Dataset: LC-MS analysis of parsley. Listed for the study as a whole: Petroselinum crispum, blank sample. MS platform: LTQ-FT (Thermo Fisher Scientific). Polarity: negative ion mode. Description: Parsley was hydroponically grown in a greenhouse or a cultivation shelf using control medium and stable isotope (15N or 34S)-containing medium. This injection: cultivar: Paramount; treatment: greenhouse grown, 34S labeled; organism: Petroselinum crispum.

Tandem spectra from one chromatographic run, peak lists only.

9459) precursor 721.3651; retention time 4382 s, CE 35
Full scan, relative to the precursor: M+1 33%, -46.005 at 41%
255.2115 5
391.2963 7
397.1840 15
467.2830 4
537.3380 9
548.0998 5
591.2435 6
593.0551 6
619.0918 10
629.4797 5
633.5368 5
675.2165 100
677.2643 17
703.2992 14

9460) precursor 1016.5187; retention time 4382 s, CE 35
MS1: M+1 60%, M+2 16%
290.0147 6
290.9892 3
305.9668 6
308.1830 100
309.2979 27
808.3790 8
929.5175 4
937.6757 3
941.0291 8
955.3267 16
971.7499 8
995.0975 4
998.7423 12

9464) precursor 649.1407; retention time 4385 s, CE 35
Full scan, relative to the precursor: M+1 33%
605.1382 100
630.1483 4
631.3514 3

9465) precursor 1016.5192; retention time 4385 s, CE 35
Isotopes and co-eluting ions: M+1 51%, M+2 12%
289.9366 15
308.0321 100
309.1804 40
667.3080 25
869.0560 14
895.8002 9
919.3605 9
930.3904 11
973.4760 10
978.7209 26
981.4701 15
989.5542 14
999.1390 72
1000.1360 8

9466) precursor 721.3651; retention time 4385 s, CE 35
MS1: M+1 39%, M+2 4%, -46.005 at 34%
317.1647 3
397.2663 7
405.1915 3
484.3965 7
569.4274 5
572.5933 3
647.3979 4
653.8157 5
675.0744 100
677.2693 9
703.0036 6

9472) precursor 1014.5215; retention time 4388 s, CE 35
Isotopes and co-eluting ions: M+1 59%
306.0934 100
506.5855 14
683.5151 32
760.1097 10
796.7372 10
829.3971 18
885.2032 23
896.3539 45
904.4736 25
909.4773 17
952.4426 27
954.5524 39
996.4546 90
998.7363 21

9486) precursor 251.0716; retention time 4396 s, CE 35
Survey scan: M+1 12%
179.1245 1
205.0209 1
206.1635 13
207.1654 9
208.1331 5
209.2064 1
222.0190 6
223.1920 8
224.1952 1
232.0748 3
233.0884 1
236.1109 1
251.0726 100

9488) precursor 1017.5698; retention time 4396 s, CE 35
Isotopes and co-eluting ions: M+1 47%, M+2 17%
307.9118 87
309.2042 36
409.9748 18
739.0296 12
767.3907 31
880.9071 18
883.6556 62
913.0243 13
943.3973 16
954.2700 12
956.3374 15
971.1533 22
999.2417 100
1001.6541 12

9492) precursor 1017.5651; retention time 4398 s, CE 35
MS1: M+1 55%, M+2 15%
308.1597 100
507.3755 27
841.5232 21
849.0841 16
887.0612 15
930.1493 14
950.1934 16
955.5886 27
957.2539 28
969.4485 20
971.5209 50
999.0349 72
999.7749 24
1000.7756 34

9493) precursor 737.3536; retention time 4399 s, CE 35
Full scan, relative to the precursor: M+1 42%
251.1403 100
406.3018 3
444.9062 4
461.1716 4
474.2919 4
587.0865 9
677.2237 11
692.7298 4
695.4150 5
718.8693 5

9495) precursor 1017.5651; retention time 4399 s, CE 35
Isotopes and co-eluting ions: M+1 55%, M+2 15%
619.4628 39
684.9108 38
804.3103 31
808.2683 29
837.9249 27
856.4480 24
893.5129 50
895.9072 38
896.5410 33
903.4628 26
931.4551 100
956.9337 36
974.8284 29
1000.6423 100

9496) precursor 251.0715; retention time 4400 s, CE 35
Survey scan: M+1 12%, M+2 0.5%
179.1131 13
206.1262 12
207.1824 75
208.2147 70
209.1852 18
222.0412 55
223.1742 100
224.1871 11

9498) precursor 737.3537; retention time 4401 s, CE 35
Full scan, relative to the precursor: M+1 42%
251.1263 100
605.2144 4
665.8410 3
673.3497 4
675.9224 3
691.3311 5
695.1468 7
719.1617 3

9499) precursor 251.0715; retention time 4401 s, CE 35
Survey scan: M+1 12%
207.1686 88
208.1866 53
222.1110 53
223.1746 100

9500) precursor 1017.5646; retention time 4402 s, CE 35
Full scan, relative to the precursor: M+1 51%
538.3242 19
554.5298 21
664.5330 22
687.4229 44
842.3192 21
851.2252 18
853.5070 20
887.5048 100
894.6348 39
896.8569 58
931.5808 35
959.4688 16
972.7275 32
1001.4922 70

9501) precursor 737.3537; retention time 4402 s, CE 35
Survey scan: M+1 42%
251.1563 100
252.2283 52
277.2031 10
279.1477 12
415.9753 7
467.0525 8
471.1288 11
508.8184 17
574.0181 12
608.2333 8
631.0899 18
696.2955 13
716.0532 15
719.7812 22

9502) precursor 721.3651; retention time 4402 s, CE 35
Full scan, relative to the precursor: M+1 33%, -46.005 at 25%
397.0848 9
398.2864 7
451.4066 4
469.2048 6
470.3928 4
471.2789 4
675.1509 35
676.1841 100
678.3648 4

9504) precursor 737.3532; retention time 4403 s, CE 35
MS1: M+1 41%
220.9863 14
251.1256 100
252.2657 48
401.0477 13
478.4924 11
631.0845 14
652.8787 17
666.6517 19
678.3251 32
683.0731 12
692.5925 15
694.3128 13
720.9840 22
724.0844 13

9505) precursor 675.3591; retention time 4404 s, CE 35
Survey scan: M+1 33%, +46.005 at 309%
235.1245 7
277.2036 3
305.1752 5
397.1898 100
415.2132 35

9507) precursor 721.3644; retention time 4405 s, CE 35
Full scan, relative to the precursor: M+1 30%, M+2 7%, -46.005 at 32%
397.1337 13
398.1857 14
452.3124 5
469.4118 15
470.4167 4
471.3730 3
625.4614 7
626.3325 3
662.3848 3
675.4105 41
676.3358 100
677.6916 4
689.2811 4
703.2681 3

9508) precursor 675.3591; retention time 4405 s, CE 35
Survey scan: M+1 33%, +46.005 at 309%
235.1683 8
236.1716 3
287.1375 3
305.2737 6
397.1697 100
398.0654 46
415.1111 39
416.2892 23

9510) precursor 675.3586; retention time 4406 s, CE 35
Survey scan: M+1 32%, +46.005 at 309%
235.0450 5
287.1402 3
305.1550 3
397.1598 100
415.1088 39

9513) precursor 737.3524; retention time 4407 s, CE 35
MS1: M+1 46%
226.9950 3
251.0614 16
252.2079 16
279.3340 100
371.1877 6
459.2449 4
488.8032 12
545.5421 4
631.2300 7
641.2767 7
653.0613 4
679.2568 4
693.4662 9
721.2681 8

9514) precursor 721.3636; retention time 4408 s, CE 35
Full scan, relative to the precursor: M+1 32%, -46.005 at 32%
339.3819 6
393.7175 4
398.1537 9
399.3301 4
470.4175 5
471.3807 4
530.9856 4
591.9213 6
659.1674 4
675.2114 3
677.1990 100
678.7529 5
693.4380 6
701.2552 5

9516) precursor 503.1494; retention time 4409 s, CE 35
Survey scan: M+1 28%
166.9969 24
263.2654 36
340.0197 45
414.4513 30
415.1764 28
445.3882 86
446.1284 42
457.0833 100
459.3700 37
468.2418 35
473.4599 43
475.2918 33
476.4677 38
485.3276 44

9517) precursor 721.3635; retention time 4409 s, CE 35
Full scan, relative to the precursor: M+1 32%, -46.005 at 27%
389.1341 7
392.0782 3
398.2136 8
574.2645 5
589.6069 3
626.6758 6
627.7543 4
659.4821 5
675.2849 4
677.1231 100
678.8832 6
695.4471 4
705.3873 5

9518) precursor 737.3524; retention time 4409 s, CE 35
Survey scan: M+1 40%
251.2096 10
269.2669 6
279.3122 100
459.5128 22
477.3464 15
486.2071 7
489.1300 11
505.3324 7
623.5374 9
630.9890 7
654.9433 5
693.0844 21
695.2554 7
721.6617 8

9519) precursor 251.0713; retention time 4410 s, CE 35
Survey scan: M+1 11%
88.9608 15
101.0180 25
113.0472 38
143.0706 18
160.9426 59
207.0781 11
208.1403 85
209.1562 85
210.0930 41
222.2111 14
223.0902 34
224.0840 100
225.2069 64
235.2973 10

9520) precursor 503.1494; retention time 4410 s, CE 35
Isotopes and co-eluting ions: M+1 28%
209.1305 14
256.3030 14
262.7626 19
279.3298 87
317.1896 20
436.4636 18
457.7003 67
459.9790 23
461.3112 46
462.2487 38
463.9008 10
468.0304 17
485.1013 100
486.1964 12

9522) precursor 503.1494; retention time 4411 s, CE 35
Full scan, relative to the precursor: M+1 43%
264.9667 7
273.2125 7
303.0881 7
309.6629 8
355.1252 16
387.2851 17
413.3012 8
441.3036 24
456.8086 15
457.4303 12
459.1324 18
475.4916 7
482.3793 17
485.2530 100

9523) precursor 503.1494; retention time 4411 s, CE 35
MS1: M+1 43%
251.1110 14
252.2361 12
279.2340 100
300.3251 21
341.3410 12
411.9538 18
413.4886 12
436.1577 12
441.3360 41
445.2925 22
460.6548 12
468.4004 26
486.4009 36
487.1574 12

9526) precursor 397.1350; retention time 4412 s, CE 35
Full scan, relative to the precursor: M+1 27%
124.8775 3
161.0373 4
217.0779 4
235.1061 21
277.1701 4
305.1445 4
323.1367 7
353.0747 100
361.2485 11
379.3618 8

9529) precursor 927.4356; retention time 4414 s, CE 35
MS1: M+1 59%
397.3839 36
509.4407 20
581.4550 20
663.5328 23
673.9518 35
681.2464 30
751.3395 18
773.3932 39
837.6076 18
862.7426 53
881.5451 100
891.0295 60
909.5218 27
911.0825 30

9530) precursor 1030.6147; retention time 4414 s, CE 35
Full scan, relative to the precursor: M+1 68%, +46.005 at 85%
498.1314 12
699.8884 12
730.4977 13
759.7366 32
778.6812 28
779.3216 100
780.3044 19
798.2992 27
870.0834 10
884.3579 33
940.2716 45
986.3701 12
1011.6116 19

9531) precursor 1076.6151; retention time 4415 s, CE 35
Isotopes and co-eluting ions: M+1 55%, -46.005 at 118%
728.3502 28
766.4022 14
786.3363 52
841.5461 40
848.9525 100
1030.2218 56

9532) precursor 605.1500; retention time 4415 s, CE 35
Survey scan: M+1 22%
269.1182 100
311.1388 3
443.2244 3
473.1379 38
545.0998 31
561.3218 7
563.1794 72

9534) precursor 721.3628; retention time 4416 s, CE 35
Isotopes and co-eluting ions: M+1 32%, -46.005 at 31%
397.1987 16
415.3307 4
675.1142 100

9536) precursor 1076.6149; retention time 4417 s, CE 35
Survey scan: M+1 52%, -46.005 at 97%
545.1609 39
546.2751 30
588.1133 79
605.4167 52
686.6310 27
795.0381 77
988.9498 78
1014.0321 39
1041.8037 100
1058.5416 30

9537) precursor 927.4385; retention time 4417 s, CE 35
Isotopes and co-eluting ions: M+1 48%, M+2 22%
397.2466 21
561.3022 23
674.3193 100
675.1894 31
721.3192 67
751.2933 24
763.9827 41
810.3302 22
837.1133 21
847.5398 18
851.8187 24
863.0807 16
898.9970 34
909.7320 16

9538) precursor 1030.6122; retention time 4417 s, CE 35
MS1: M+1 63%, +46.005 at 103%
550.7916 61
570.1554 58
662.2687 39
699.9689 40
759.9975 24
779.3199 100
881.8207 13
884.6084 74
899.2957 18
918.5620 14
970.5691 37
984.4980 60
986.2915 57
1012.2981 64

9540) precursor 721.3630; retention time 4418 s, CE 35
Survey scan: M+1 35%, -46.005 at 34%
397.2118 14
415.1428 4
675.1598 100

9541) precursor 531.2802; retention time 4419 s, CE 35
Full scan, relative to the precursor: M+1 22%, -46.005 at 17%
249.2663 100
253.1381 18
484.4581 9
485.1213 100

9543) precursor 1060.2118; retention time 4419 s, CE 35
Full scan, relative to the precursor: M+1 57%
809.1473 100

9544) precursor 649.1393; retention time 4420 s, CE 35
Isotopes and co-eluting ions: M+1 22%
353.9861 3
397.2042 10
397.9601 17
414.2509 4
415.1049 5
559.1459 58
564.9512 4
603.8120 11
604.6140 9
605.2691 100
611.0037 3
631.2527 4

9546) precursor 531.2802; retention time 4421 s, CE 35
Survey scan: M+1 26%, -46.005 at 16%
249.2460 79
253.0995 11
485.0842 100

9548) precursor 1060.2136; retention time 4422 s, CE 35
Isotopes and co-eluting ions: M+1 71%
809.1359 100

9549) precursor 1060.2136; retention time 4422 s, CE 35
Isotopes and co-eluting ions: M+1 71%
809.2014 54
810.2062 100

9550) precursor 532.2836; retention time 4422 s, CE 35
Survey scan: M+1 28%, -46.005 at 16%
249.2004 29
250.2574 56
253.0520 9
485.0660 6
486.1042 100
514.5181 6

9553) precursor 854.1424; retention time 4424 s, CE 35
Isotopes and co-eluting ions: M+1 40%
558.1521 44
559.1837 41
603.0154 83
809.1658 100

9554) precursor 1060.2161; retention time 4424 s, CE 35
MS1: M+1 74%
809.1621 46
810.1072 100

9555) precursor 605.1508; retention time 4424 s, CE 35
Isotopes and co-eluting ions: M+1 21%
269.1190 100
311.1527 6
443.1883 5
473.2116 37
545.2973 35
561.1325 13
563.1669 64

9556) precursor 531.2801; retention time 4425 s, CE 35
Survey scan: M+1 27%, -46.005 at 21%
249.2063 41
253.0117 15
254.1530 8
332.1646 4
417.3177 5
445.0540 8
452.1425 3
474.5059 7
485.9791 100
514.3026 5

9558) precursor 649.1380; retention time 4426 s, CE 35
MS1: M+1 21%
353.0673 6
397.0594 10
398.0461 7
559.2173 64
603.3615 3
604.1521 11
605.1827 100
607.1171 4
631.2801 3

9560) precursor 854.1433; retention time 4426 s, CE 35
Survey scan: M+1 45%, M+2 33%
558.1197 38
559.2220 34
603.1013 76
809.1417 100

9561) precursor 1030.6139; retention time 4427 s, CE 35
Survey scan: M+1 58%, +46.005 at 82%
623.2030 5
701.1210 23
701.8444 4
753.6237 7
761.4982 8
778.7259 13
779.4199 100
908.7435 7
953.3669 5
1013.6462 10

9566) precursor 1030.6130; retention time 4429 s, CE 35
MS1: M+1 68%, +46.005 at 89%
429.2965 8
473.4542 6
567.4951 6
625.3408 11
701.4305 70
761.4139 34
779.2360 100
781.0365 18
796.1731 11
802.7803 20
868.6500 8
895.3005 9
974.6111 7
1013.5662 27

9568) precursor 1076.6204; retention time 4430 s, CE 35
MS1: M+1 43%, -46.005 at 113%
589.2336 31
605.2770 25
700.3187 25
728.4277 22
931.2579 31
941.6831 25
953.7008 96
954.5476 25
1015.0872 35
1017.5702 48
1018.6638 23
1038.9688 100
1047.2994 65
1056.9537 70

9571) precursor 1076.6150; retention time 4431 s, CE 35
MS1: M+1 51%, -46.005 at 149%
495.2756 46
528.4453 39
588.1385 23
589.1189 59
700.8627 22
824.1207 46
890.4564 29
914.0940 45
918.0874 100
953.1292 37
960.3057 23
1001.2354 36
1035.6940 28
1047.6504 23

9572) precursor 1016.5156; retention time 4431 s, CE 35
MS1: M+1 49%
308.1797 100
765.5814 11
841.3691 5
843.7933 5
871.8690 5
887.3849 10
929.4648 20
936.6621 5
953.0760 7
954.5376 9
955.5697 5
970.1216 10
988.3411 6
998.5052 18

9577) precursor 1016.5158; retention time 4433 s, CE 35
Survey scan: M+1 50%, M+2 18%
306.2645 4
308.1469 100
684.4328 4
685.6730 5
729.5510 5
761.3552 3
765.3224 9
928.3595 5
929.3856 56
954.2653 12
979.9723 7
994.0706 4
998.3645 14

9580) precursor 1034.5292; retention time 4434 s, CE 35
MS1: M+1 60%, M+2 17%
308.1097 93
379.3354 33
703.4047 74
764.8993 28
777.3264 20
782.0382 45
875.2880 23
905.5227 57
946.6508 54
949.7046 33
966.8027 83
972.3420 100
987.5845 34
1016.4507 23

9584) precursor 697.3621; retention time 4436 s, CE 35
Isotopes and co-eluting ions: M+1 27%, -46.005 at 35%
397.2476 10
415.3306 7
416.1827 6
460.2285 7
468.8937 7
547.1216 8
611.1509 8
617.6249 3
637.6315 4
651.2548 100
652.3128 5
654.8068 9
678.8683 4
679.6848 13

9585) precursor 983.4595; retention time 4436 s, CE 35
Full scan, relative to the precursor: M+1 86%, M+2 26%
802.5115 8
836.3906 26
862.4141 53
894.4674 5
895.8258 17
896.5973 100
903.4120 5
922.5759 27
923.4901 47
936.8650 5
965.4714 3

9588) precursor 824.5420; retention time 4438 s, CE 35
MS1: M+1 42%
764.8176 40
765.4999 100

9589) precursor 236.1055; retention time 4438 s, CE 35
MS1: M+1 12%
192.1411 99
207.1541 4
218.1512 100

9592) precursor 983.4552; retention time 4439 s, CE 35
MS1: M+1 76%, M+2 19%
802.5079 10
836.4556 25
843.4503 3
862.4271 46
864.4426 4
894.4615 8
896.3433 100
903.3822 5
922.4382 19
923.4061 45
965.3950 4

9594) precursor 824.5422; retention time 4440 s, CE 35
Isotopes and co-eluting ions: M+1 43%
764.8691 53
765.5370 100

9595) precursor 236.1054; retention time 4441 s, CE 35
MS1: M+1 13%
192.0903 100
218.0518 95

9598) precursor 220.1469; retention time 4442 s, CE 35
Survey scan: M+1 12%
205.1128 100

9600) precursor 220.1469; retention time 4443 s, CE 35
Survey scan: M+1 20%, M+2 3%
205.1026 100

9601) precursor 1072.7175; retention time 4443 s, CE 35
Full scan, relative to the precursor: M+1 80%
694.2054 7
764.5922 100
781.2622 22
782.3428 9
799.4470 65
910.1183 13
924.9225 12
926.3645 36
943.4031 12
1010.4666 23
1028.1553 8
1033.7288 7
1052.9207 15
1054.8105 7

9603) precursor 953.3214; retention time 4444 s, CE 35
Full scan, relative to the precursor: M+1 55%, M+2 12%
401.2933 20
531.2685 17
581.0950 18
597.2979 24
623.4243 8
700.4722 11
745.0189 9
755.2751 11
757.1248 100
759.2214 15
777.1644 64
811.3589 16
866.6160 10
935.0898 25

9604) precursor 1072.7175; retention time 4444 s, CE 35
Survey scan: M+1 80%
700.0144 27
721.7900 32
743.5294 22
799.5002 22
800.6726 100
862.3102 24
881.0145 38
955.3857 59
986.3777 95
1011.1735 70
1027.8558 44
1037.4580 32
1055.0653 50

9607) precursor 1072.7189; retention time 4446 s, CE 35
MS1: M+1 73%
327.9727 25
384.1759 18
505.3527 39
764.3043 100
799.0458 62
799.6722 25
878.6838 11
928.0686 14
964.1205 67
1026.1482 18
1041.9125 32
1054.2729 30

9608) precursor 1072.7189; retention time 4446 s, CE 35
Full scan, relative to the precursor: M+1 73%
685.3832 15
764.5048 36
765.5835 45
793.0885 25
853.2732 19
944.5109 37
950.3628 38
985.2294 23
988.8971 40
1011.4329 24
1027.5355 100
1029.4990 56
1045.2800 47
1055.7927 39

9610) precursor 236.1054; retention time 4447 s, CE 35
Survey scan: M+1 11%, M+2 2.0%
192.2246 33
193.1810 100
218.1187 24
219.1766 62

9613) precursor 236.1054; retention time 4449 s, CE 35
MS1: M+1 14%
192.0325 20
193.1578 100
218.0216 18
219.1075 64

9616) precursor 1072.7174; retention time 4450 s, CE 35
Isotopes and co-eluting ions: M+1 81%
436.1002 68
743.5447 19
765.8542 59
800.6843 46
822.2748 100
839.4801 84
920.0525 28
932.8896 26
951.3694 100
973.1650 32
1017.7010 74
1031.1477 69
1039.2911 61
1056.3298 32

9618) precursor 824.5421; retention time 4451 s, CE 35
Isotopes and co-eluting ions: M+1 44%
763.7835 12
764.4526 100

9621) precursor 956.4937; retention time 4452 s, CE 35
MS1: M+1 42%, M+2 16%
279.2793 8
309.1771 10
327.2719 23
545.3267 15
563.2581 5
676.4731 5
808.4809 4
825.1639 5
835.6562 7
851.4274 38
869.4799 100
895.4377 4
912.2803 25
938.3675 73

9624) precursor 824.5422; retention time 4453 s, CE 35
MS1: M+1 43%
764.4324 100

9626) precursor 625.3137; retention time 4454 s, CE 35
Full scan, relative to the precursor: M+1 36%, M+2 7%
220.2076 11
221.1718 60
236.1645 100
275.3040 4
293.2188 67
331.3115 5
581.3081 8
607.3476 6

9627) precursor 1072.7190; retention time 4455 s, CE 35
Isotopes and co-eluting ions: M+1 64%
505.2905 38
692.5644 25
750.9818 82
765.0936 26
801.2091 38
839.5372 100
852.2566 27
869.3069 34
882.3871 28
956.2771 22
1010.8486 29
1012.1892 34
1029.2494 28
1030.8540 21

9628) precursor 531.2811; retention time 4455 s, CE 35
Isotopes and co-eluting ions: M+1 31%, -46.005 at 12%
243.1590 4
249.2866 52
253.2121 11
281.1423 9
330.9757 9
381.0458 6
453.2998 3
485.1014 100
496.1948 6

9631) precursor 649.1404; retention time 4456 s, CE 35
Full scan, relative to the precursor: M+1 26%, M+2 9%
299.1707 4
355.3076 3
577.5094 3
589.3133 4
605.1807 100
606.1445 3
617.6950 5

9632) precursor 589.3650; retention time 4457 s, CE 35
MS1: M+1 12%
236.1619 23
237.0456 13
293.1169 18
295.0806 41
364.0118 14
481.0418 100
501.4391 11
503.2301 12
509.0999 17
543.3488 24
545.2451 41
547.2551 12
572.3621 10
574.2447 13

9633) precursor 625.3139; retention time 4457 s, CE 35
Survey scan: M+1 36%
220.2817 12
221.2702 68
236.1953 100
275.2636 9
293.2443 72
552.9404 5
563.1229 3
568.2706 3
581.1315 11
607.2160 5

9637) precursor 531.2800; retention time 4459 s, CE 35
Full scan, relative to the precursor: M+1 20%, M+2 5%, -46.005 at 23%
249.2150 58
253.1647 6
381.1573 3
471.3992 4
484.9667 100
494.8282 4
496.2276 7
513.0904 4

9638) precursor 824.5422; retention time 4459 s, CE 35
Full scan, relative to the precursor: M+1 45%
764.6149 8
765.8727 39
766.5328 100

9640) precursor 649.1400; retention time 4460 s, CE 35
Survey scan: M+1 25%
602.7035 3
605.2056 100
625.6281 3
631.0458 3

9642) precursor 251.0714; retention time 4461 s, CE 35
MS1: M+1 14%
181.1442 9
193.0698 9
202.8243 6
206.1760 20
207.0331 55
207.9876 51
222.1400 28
223.1605 100
224.1462 6
234.9664 6
